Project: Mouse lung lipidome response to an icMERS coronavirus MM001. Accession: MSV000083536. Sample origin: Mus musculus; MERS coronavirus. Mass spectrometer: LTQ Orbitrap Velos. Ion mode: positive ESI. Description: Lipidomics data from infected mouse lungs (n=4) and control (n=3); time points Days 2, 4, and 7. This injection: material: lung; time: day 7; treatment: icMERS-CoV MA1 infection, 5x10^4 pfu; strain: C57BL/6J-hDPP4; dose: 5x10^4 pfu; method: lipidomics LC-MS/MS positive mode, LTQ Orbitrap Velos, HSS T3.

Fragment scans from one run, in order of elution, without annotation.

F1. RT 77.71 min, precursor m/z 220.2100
{164.107; 100 | 160.926; 65 | 178.123; 27 | 178.096; 20 | 162.127; 19}

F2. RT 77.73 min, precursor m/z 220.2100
{203.132; 100 | 164.101; 43 | 161.164; 25 | 162.081; 23 | 185.163; 22 | 143.121; 16 | 157.175; 12 | 193.223; 10 | 160.072; 8 | 204.212; 6 | 175.200; 5 | 174.144; 4 | 165.214; 4 | 183.087; 2 | 113.150; 2 | 177.122; 2 | 109.000; 2}

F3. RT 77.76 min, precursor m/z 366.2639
{348.292; 100 | 309.166; 79 | 349.393; 35 | 308.210; 31 | 306.194; 21 | 331.346; 14 | 307.379; 13 | 340.200; 12 | 330.386; 9 | 279.136; 8 | 320.315; 7 | 258.266; 6 | 278.249; 6 | 123.137; 6 | 324.197; 6 | 213.269; 6 | 112.061; 6 | 186.192; 5}

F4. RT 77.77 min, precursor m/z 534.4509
{516.533; 100 | 517.466; 61 | 474.450; 14 | 476.386; 13 | 447.494; 10 | 499.603; 9 | 498.547; 8 | 477.305; 7 | 416.394; 6 | 269.205; 6 | 492.483; 6 | 329.388; 6 | 473.475; 6 | 475.325; 6 | 429.312; 5 | 478.492; 5 | 446.532; 5 | 449.431; 5}

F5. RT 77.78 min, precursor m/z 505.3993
{487.448; 100 | 488.397; 23 | 447.333; 16 | 445.383; 15 | 497.108; 8 | 429.435; 8 | 417.321; 7 | 407.402; 5 | 443.424; 5 | 392.116; 4 | 283.266; 4 | 470.385; 4 | 307.321; 4 | 149.169; 4 | 329.305; 4 | 351.400; 3 | 489.176; 3 | 365.444; 3}

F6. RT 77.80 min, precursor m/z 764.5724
{747.848; 100 | 746.874; 98 | 623.722; 34 | 746.036; 26 | 493.679; 17 | 729.026; 15 | 704.767; 14 | 491.566; 10 | 729.902; 10 | 508.276; 10 | 705.958; 9 | 721.706; 9 | 521.682; 8 | 467.553; 8 | 667.030; 8 | 720.631; 7 | 625.388; 7 | 679.740; 7}

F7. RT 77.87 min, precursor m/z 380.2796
{362.261; 100 | 380.283; 91 | 363.209; 63 | 320.339; 25 | 321.270; 17 | 344.305; 11 | 322.267; 9 | 334.243; 8 | 345.298; 8 | 364.239; 6 | 338.247; 6 | 335.308; 6 | 337.331; 5 | 223.133; 5 | 293.223; 5 | 336.388; 5 | 371.865; 4 | 327.157; 4}

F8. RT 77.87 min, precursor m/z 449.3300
{431.448; 100 | 291.302; 75 | 290.282; 72 | 289.345; 44 | 142.146; 41 | 309.319; 32 | 432.294; 27 | 389.399; 21 | 391.441; 18 | 308.319; 15 | 433.252; 13 | 407.241; 10 | 440.255; 10 | 288.354; 9 | 307.305; 9 | 151.017; 9 | 392.212; 8 | 100.129; 7}

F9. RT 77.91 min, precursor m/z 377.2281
{359.254; 100 | 317.131; 40 | 345.194; 27 | 360.299; 21 | 341.329; 16 | 319.221; 15 | 335.051; 10 | 333.287; 9 | 327.174; 8 | 336.198; 7 | 195.161; 6 | 149.150; 6 | 265.084; 6 | 293.210; 6 | 281.253; 5 | 247.098; 5 | 331.241; 5 | 314.190; 5}

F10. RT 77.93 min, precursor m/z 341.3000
{323.284; 100 | 281.247; 79 | 267.258; 39 | 299.337; 36 | 324.280; 25 | 137.155; 17 | 263.247; 16 | 283.236; 16 | 209.237; 15 | 193.178; 13 | 282.171; 12 | 295.254; 12 | 253.271; 10 | 123.134; 9 | 183.113; 8 | 197.177; 8 | 297.249; 6 | 159.194; 6}

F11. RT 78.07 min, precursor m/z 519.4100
{255.120; 100 | 97.101; 89 | 95.086; 88 | 109.101; 81 | 195.099; 78 | 123.116; 65 | 181.083; 65 | 137.133; 55 | 253.141; 49 | 197.080; 44 | 263.018; 42 | 445.243; 39 | 275.319; 38 | 165.164; 38 | 391.305; 38 | 513.838; 36 | 270.763; 36 | 435.399; 34}

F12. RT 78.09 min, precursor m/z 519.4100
{501.583; 100 | 461.396; 28 | 502.435; 25 | 483.526; 11 | 457.405; 11 | 445.343; 10 | 477.568; 9 | 475.511; 7 | 431.528; 7 | 510.819; 7 | 255.118; 7 | 443.387; 6 | 503.417; 6 | 385.035; 5 | 175.192; 5 | 405.436; 4 | 395.421; 4 | 425.520; 4}

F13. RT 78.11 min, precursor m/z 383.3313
{365.305; 100 | 327.114; 52 | 323.202; 36 | 366.259; 26 | 325.275; 12 | 328.181; 10 | 163.087; 10 | 253.228; 10 | 193.174; 10 | 295.251; 9 | 337.323; 8 | 305.233; 8 | 322.367; 8 | 251.225; 7 | 309.263; 7 | 265.215; 6 | 341.238; 5 | 175.156; 5}

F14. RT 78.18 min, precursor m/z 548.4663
{95.086; 100 | 229.080; 77 | 133.101; 73 | 305.141; 71 | 97.101; 69 | 102.128; 66 | 306.144; 65 | 264.017; 63 | 202.233; 56 | 338.677; 54 | 381.226; 53 | 135.928; 52 | 106.917; 52 | 368.909; 49 | 460.767; 47 | 343.846; 47 | 183.059; 45}

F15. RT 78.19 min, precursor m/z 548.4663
{531.514; 100 | 530.546; 82 | 489.332; 16 | 490.457; 14 | 488.484; 11 | 436.435; 10 | 491.430; 10 | 460.424; 9 | 475.474; 9 | 306.292; 9 | 493.222; 8 | 305.296; 8 | 487.757; 7 | 269.310; 7 | 388.383; 7 | 472.354; 7 | 461.386; 6 | 506.302; 6}

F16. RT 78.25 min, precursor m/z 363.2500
{247.066; 100 | 345.292; 72 | 99.114; 49 | 346.232; 30 | 307.144; 24 | 149.049; 22 | 265.193; 18 | 305.147; 16 | 303.195; 10 | 304.127; 8 | 195.189; 8 | 321.362; 7 | 319.378; 6 | 327.319; 6 | 247.788; 4 | 233.196; 4 | 354.340; 3 | 267.161; 3}

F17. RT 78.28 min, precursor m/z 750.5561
{123.117; 100 | 109.102; 99 | 101.040; 97 | 483.736; 95 | 669.307; 93 | 150.168; 92 | 95.085; 92 | 237.080; 88 | 267.825; 87 | 202.007; 83 | 101.003; 78}

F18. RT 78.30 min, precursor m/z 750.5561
{732.786; 100 | 733.786; 57 | 732.078; 27 | 364.425; 13 | 690.645; 13 | 714.786; 11 | 691.655; 11 | 390.441; 11 | 692.660; 11 | 665.542; 8 | 715.763; 7 | 576.691; 7 | 663.715; 7 | 707.765; 7 | 283.324; 7 | 612.761; 7 | 674.685; 6 | 609.836; 6}

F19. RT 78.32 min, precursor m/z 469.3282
{451.429; 100 | 409.291; 69 | 452.433; 51 | 329.243; 25 | 411.273; 23 | 410.370; 14 | 433.332; 12 | 383.263; 11 | 330.334; 10 | 391.406; 9 | 382.304; 9}

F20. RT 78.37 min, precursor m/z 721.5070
{703.719; 100 | 704.681; 63 | 661.666; 36 | 595.511; 34 | 702.768; 34 | 685.558; 21 | 663.641; 15 | 665.806; 12 | 678.759; 12 | 575.506; 11 | 647.573; 10 | 645.537; 8 | 596.587; 8 | 441.857; 7 | 686.563; 7 | 589.654; 7 | 427.342; 6 | 633.118; 6}

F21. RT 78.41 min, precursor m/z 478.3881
{419.854; 100 | 167.994; 29 | 109.101; 26 | 322.913; 25 | 354.922; 24 | 281.073; 22 | 164.068; 20 | 268.782; 20 | 460.236; 20 | 451.234; 20 | 240.207; 19 | 161.144; 18 | 239.968; 18 | 464.888; 16 | 150.827; 16 | 102.064; 15}

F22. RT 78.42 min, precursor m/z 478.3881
{460.405; 100 | 461.412; 66 | 420.327; 28 | 419.416; 21 | 418.317; 18 | 404.304; 13 | 421.242; 13 | 443.395; 12 | 391.408; 12 | 433.682; 10 | 417.374; 10 | 462.292; 9 | 442.342; 6 | 436.246; 6 | 353.431; 6 | 155.182; 6 | 470.003; 5 | 390.298; 5}

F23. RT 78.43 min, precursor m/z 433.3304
{98.984; 100 | 210.949; 16 | 149.023; 15 | 208.953; 12 | 433.335; 5 | 320.916; 2 | 109.101; 2}

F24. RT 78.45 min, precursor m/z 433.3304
{289.227; 100 | 275.156; 87 | 321.025; 72 | 141.131; 58 | 127.134; 55 | 415.356; 48 | 323.017; 42 | 416.358; 25 | 307.287; 25 | 293.293; 22 | 149.034; 18 | 373.322; 14 | 375.372; 11 | 319.036; 9 | 211.040; 8 | 397.416; 8 | 323.994; 7 | 322.036; 7}

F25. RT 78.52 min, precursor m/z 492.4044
{474.501; 100 | 475.430; 92 | 447.445; 36 | 433.317; 22 | 434.390; 22 | 432.435; 14 | 457.352; 13 | 404.430; 12 | 405.314; 11 | 430.511; 8 | 456.401; 8 | 435.323; 7 | 419.443; 6 | 380.461; 6 | 392.389; 5 | 437.486; 5 | 270.319; 5 | 436.366; 4}

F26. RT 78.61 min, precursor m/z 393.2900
{375.285; 100 | 281.178; 59 | 149.006; 51 | 280.137; 43 | 150.068; 42 | 376.345; 34 | 151.085; 33 | 333.302; 32 | 335.259; 24 | 113.095; 21 | 279.290; 20 | 167.056; 15 | 357.329; 14 | 114.149; 13 | 263.123; 11 | 239.208; 10 | 358.323; 10 | 349.299; 10}

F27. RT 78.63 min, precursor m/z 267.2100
{193.167; 100 | 249.174; 75 | 207.152; 20 | 169.165; 20 | 250.175; 13 | 211.184; 13 | 231.292; 12 | 225.236; 8 | 221.207; 7 | 209.200; 6 | 203.224; 5 | 155.140; 5 | 239.241; 4 | 165.188; 4 | 191.156; 4 | 179.126; 3 | 183.145; 3 | 194.099; 2}

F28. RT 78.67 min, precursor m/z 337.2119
{319.265; 100 | 277.225; 58 | 320.273; 25 | 295.276; 22 | 301.294; 13 | 291.249; 11 | 263.313; 11 | 279.155; 10 | 293.328; 8 | 223.161; 8 | 137.117; 8 | 249.214; 7 | 237.286; 7 | 309.296; 6 | 169.062; 6 | 278.295; 6 | 280.310; 5 | 183.153; 5}

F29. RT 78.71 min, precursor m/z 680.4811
{662.590; 100 | 663.655; 90 | 624.544; 21 | 622.613; 9 | 620.634; 9 | 645.689; 4 | 618.444; 4 | 621.791; 4 | 644.671; 4 | 592.793; 4 | 593.663; 3 | 424.427; 3 | 578.198; 3 | 421.269; 3 | 623.771; 3 | 549.644; 3 | 595.656; 3 | 444.405; 3}

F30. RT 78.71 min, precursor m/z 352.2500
{222.149; 100 | 121.088; 94 | 164.106; 88 | 334.241; 83 | 232.132; 78 | 335.293; 75 | 115.075; 70 | 292.189; 65 | 282.161; 65 | 334.278; 61 | 123.117; 54 | 334.198; 53}
